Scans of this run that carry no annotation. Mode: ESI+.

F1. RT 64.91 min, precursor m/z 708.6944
strong (>30%): 597.4410 653.5036
medium (5-30%): 184.0732 541.3802
weak (<5%): 123.1163 426.3285 581.1274 516.4626 513.3391 260.7898

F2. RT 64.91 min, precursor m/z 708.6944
strong (>30%): 653.7465 691.8536
medium (5-30%): 690.8698 692.8975 651.9514 597.6449 653.0787 664.6779 651.2616
weak (<5%): 674.8785

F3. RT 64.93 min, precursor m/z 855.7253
strong (>30%): 714.9131 184.1797
medium (5-30%): 796.8840 838.0382 713.8845
weak (<5%): 795.8401 837.3099

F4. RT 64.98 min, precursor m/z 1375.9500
strong (>30%): 1251.4043 1358.4150 1173.2990 1350.2688 1249.4926 1164.1434
medium (5-30%): 669.0089 1330.2437 740.7990 775.6371

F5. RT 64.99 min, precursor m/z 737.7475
strong (>30%): 481.5814 719.9415 702.8629
medium (5-30%): 681.7605 551.8053 720.9872 679.9716 705.8564 708.1553 677.7386

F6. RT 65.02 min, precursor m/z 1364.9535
strong (>30%): 1239.8163 1045.8472 1286.0879 462.4489 1222.6757 1043.1049 1201.9058 302.7544 825.6605 1066.2528

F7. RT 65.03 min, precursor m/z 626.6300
strong (>30%): 608.6209
medium (5-30%): 264.2679 285.2971 284.2943 267.2869 607.6591 266.2842 278.2837 590.6125 292.2982

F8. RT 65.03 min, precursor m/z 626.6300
strong (>30%): 608.8480
medium (5-30%): 607.9137

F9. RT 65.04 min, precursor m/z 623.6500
strong (>30%): 605.8787
medium (5-30%): 604.9639 606.9142 539.8531 366.6972 538.8149
weak (<5%): 587.8415 352.7289

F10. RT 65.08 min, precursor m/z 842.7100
strong (>30%): 657.8438 184.1287
medium (5-30%): 701.8828 825.0083 185.0571 782.8976
weak (<5%): 824.2480 783.9199

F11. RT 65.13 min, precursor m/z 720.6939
strong (>30%): 702.9965 184.1804 662.9861 644.9166 703.9160 702.0360 579.7722
medium (5-30%): 605.7421 685.9880 451.4094

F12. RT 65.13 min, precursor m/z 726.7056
strong (>30%): 364.3721 708.8500 390.3966 707.9109
medium (5-30%): 668.8710 363.4108 709.9548 670.7939 669.8184 585.7693

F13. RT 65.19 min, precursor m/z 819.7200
strong (>30%): 184.1218
medium (5-30%): 634.8115 185.1061 802.0592 186.0797

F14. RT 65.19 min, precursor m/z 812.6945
strong (>30%): 184.0727
medium (5-30%): 207.9973 423.3823
weak (<5%): 605.5479

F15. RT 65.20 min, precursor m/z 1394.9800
strong (>30%): 848.8190 547.8344 819.8059 821.7489 822.8094 1319.0873 548.7587
medium (5-30%): 850.8978 833.0900 809.1852

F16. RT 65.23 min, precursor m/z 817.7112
strong (>30%): 184.1562
medium (5-30%): 633.8278 185.1572 800.9701

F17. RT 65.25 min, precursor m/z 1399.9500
strong (>30%): 851.7693 823.6915 852.7234 824.7023 850.8083 822.7496 549.6769
medium (5-30%): 576.8396 853.8098 548.6552

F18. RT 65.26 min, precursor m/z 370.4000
strong (>30%): 329.2417 353.2856
medium (5-30%): 295.1304 195.1685 334.4023 313.2670 311.2043 220.2588 135.1520 245.1189

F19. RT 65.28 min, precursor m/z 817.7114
strong (>30%): 184.1556
medium (5-30%): 800.0530 632.8570 184.8051 676.8885

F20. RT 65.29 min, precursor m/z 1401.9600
strong (>30%): 853.7739 634.7026 1227.5229 596.1691 1021.4965 905.6075 497.1564 1304.4628 1231.7159 1154.8899

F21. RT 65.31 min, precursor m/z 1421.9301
strong (>30%): 849.7014 847.6508 875.6643 821.6693 575.6735 573.6365
medium (5-30%): 601.6950 547.6203 848.9757
weak (<5%): 831.7310

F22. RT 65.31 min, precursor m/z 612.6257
strong (>30%): 357.2127 594.8688 355.1681 356.1972
medium (5-30%): 595.7908 593.8124 577.8105 547.7212 191.1218 358.2038

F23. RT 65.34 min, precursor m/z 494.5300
strong (>30%): 476.7304 439.4362

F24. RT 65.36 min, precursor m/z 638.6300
strong (>30%): 620.8390
medium (5-30%): 619.8783 576.9064 578.8644 283.3366 311.3811
weak (<5%): 621.8727 602.8691 575.6664 526.6434

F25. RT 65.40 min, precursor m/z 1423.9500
strong (>30%): 274.9684
medium (5-30%): 575.4994 574.4905 576.5046 573.4872 256.9583 577.5081 548.4721 275.9726 602.5198

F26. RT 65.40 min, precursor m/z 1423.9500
strong (>30%): 848.6937 849.7140 850.7201 847.6915 876.7356 575.6884 576.6792 851.6809 822.6588
medium (5-30%): 574.6819

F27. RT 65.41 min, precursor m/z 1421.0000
strong (>30%): 847.5623 848.7714 548.6838 574.7236 573.6141
medium (5-30%): 873.6672 571.6744 853.6498 1369.1031 874.7648

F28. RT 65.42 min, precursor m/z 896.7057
strong (>30%): 184.2106 712.0322
medium (5-30%): 879.0869 878.0443 809.8007 632.8147 614.7806 836.9645 613.7982
weak (<5%): 880.0778

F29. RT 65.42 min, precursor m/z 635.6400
strong (>30%): 618.0114
medium (5-30%): 427.6585 619.1906 579.7729 577.8825 599.9399 603.9739 563.9657 617.2700 575.0969

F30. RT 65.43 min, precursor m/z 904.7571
strong (>30%): 869.9752 853.9722 886.9113 887.9329 575.6395 852.0186
medium (5-30%): 631.6707 605.7474 587.7369 842.1610

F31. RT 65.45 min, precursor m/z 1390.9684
strong (>30%): 919.2550 506.9152 1087.6653 787.8086 470.2266 1085.8732 1032.3257 862.7158 436.3861 459.7435

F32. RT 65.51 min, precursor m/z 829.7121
strong (>30%): 184.1326 688.9091 811.9812
medium (5-30%): 184.8132
weak (<5%): 688.0391

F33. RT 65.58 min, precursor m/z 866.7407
strong (>30%): 184.0727 207.9971 146.9812
medium (5-30%): 120.9657 683.6482 264.2683 124.9989 659.5850 109.1009 110.0215

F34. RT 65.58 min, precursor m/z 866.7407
strong (>30%): 848.9456 807.9360
medium (5-30%): 686.7920 807.0380 659.8043 681.9233 779.7780 683.9030 208.1059 725.9448

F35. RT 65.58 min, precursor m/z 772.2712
strong (>30%): 221.0839 225.0426 239.0945 149.0446 299.0612 184.0730
medium (5-30%): 281.0507 295.1026 167.0552 355.0693

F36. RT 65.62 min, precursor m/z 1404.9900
strong (>30%): 951.8590 1307.4792 804.8036 1356.5090 1363.5704 1058.1436 703.8601 1387.3324 828.0475 1344.3126

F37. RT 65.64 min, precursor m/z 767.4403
strong (>30%): 749.9275 750.7068 711.8423 340.1014
medium (5-30%): 748.9474 723.7263 707.8199 724.7581 708.7583 669.7874

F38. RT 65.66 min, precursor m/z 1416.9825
strong (>30%): 1024.4855 420.8959 836.4526 719.2048 569.3444 1278.4291 762.4594 925.0378 882.3906 413.4831

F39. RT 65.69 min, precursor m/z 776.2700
strong (>30%): 184.0729 221.0836 149.0444 225.0424
medium (5-30%): 239.0943 223.0803 227.0385 241.0907 222.0843 301.0579

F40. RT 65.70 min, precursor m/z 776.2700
strong (>30%): 759.2769 371.2424 297.2249 221.1909 369.2823 223.1562 370.2829 757.9946 372.3373 295.2983

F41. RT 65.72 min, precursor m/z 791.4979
strong (>30%): 418.6538 775.5178 607.8092 774.2317
medium (5-30%): 322.2210 668.8779 417.7147 605.8752 606.8601 323.2221

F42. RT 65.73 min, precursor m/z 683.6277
strong (>30%): 665.9031 664.9027
medium (5-30%): 552.8023 429.2310 625.9069 666.8320 578.7226 647.9347
weak (<5%): 383.4616 646.8448

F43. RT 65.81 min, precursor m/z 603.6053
strong (>30%): 585.8485
medium (5-30%): 573.8427 519.7237 586.7874 567.8085 463.6615 449.7571 505.6901 491.7361 547.8319

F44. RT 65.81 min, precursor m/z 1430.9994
strong (>30%): 1412.7948 1058.5287 838.8350 1413.6794 904.2451 1405.9021 563.7227 844.0497 1158.2574 1235.0291

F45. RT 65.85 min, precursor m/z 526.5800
strong (>30%): 507.8638
medium (5-30%): 508.8168

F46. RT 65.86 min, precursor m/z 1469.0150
strong (>30%): 875.7107 1215.2059 876.7592
medium (5-30%): 1214.1132 1277.9254 853.7637 894.7175 1451.1111 877.8059 640.9409

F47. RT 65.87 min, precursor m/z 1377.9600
strong (>30%): 972.5315 771.6038 1361.6855 877.6526 802.7936 1143.8008 1079.8235 775.8419 1319.5581 1113.6663

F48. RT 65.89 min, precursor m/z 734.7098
strong (>30%): 184.1948 676.8618 717.8969 716.9604 658.9126 519.7061
medium (5-30%): 699.8300 716.0342 573.8356 185.0037

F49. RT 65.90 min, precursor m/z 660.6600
strong (>30%): 642.8760 641.9282
medium (5-30%): 630.9493 629.9186 643.5443
weak (<5%): 641.0577

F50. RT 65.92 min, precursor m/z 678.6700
strong (>30%): 660.9023
medium (5-30%): 661.8007 659.8809 620.8435
weak (<5%): 642.9054

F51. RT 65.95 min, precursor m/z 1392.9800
strong (>30%): 1124.8240 1384.0980 1386.4905
medium (5-30%): 1375.4248 426.7032 1336.5510 1211.0925 1041.9894 864.8973 1173.4025

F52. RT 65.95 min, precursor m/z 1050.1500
strong (>30%): 525.5791 524.5755 526.5825

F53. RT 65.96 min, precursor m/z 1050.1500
strong (>30%): 525.7955 524.8271 526.7650

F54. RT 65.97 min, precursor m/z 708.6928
strong (>30%): 690.9487 650.8678
medium (5-30%): 691.9034 690.0931 632.9495 651.7557 493.5836 652.7595 603.8179 663.7385

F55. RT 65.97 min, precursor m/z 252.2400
strong (>30%): 153.1703 138.1552 140.1667
medium (5-30%): 195.2245 113.1015 235.2909

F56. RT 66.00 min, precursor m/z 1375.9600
strong (>30%): 456.7195 1007.3782 826.3623 1302.4097 1339.5186 1333.3352 1024.7244 1000.4985 791.8552 765.1107

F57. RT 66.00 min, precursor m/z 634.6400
strong (>30%): 265.2715 264.2681 266.2746
medium (5-30%): 283.2818 282.2787 268.2994 253.2713 252.2680 616.6342 284.2849

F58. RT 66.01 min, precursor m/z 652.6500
strong (>30%): 634.8680
medium (5-30%): 606.8453 635.7813 589.8675 633.9108
weak (<5%): 616.8975 620.8668 617.8257 368.2051

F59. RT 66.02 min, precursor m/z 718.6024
strong (>30%): 184.0728 524.5746
medium (5-30%): 577.5167
weak (<5%): 140.1431

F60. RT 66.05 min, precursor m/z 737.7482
strong (>30%): 719.8396 702.7659 681.7682 679.9010
medium (5-30%): 720.8658 650.7892 632.7104 678.0503 661.9396 692.0414

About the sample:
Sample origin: Homo sapiens
Acquired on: LTQ Orbitrap Velos
Study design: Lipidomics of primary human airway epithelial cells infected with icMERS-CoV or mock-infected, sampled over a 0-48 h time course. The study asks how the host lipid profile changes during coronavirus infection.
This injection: treatment: icMERS-CoV infection; method: lipidomics LC-MS/MS positive mode, HSS T3 column, LTQ Orbitrap Velos; material: primary human airway epithelial cells; time: 12 h
Data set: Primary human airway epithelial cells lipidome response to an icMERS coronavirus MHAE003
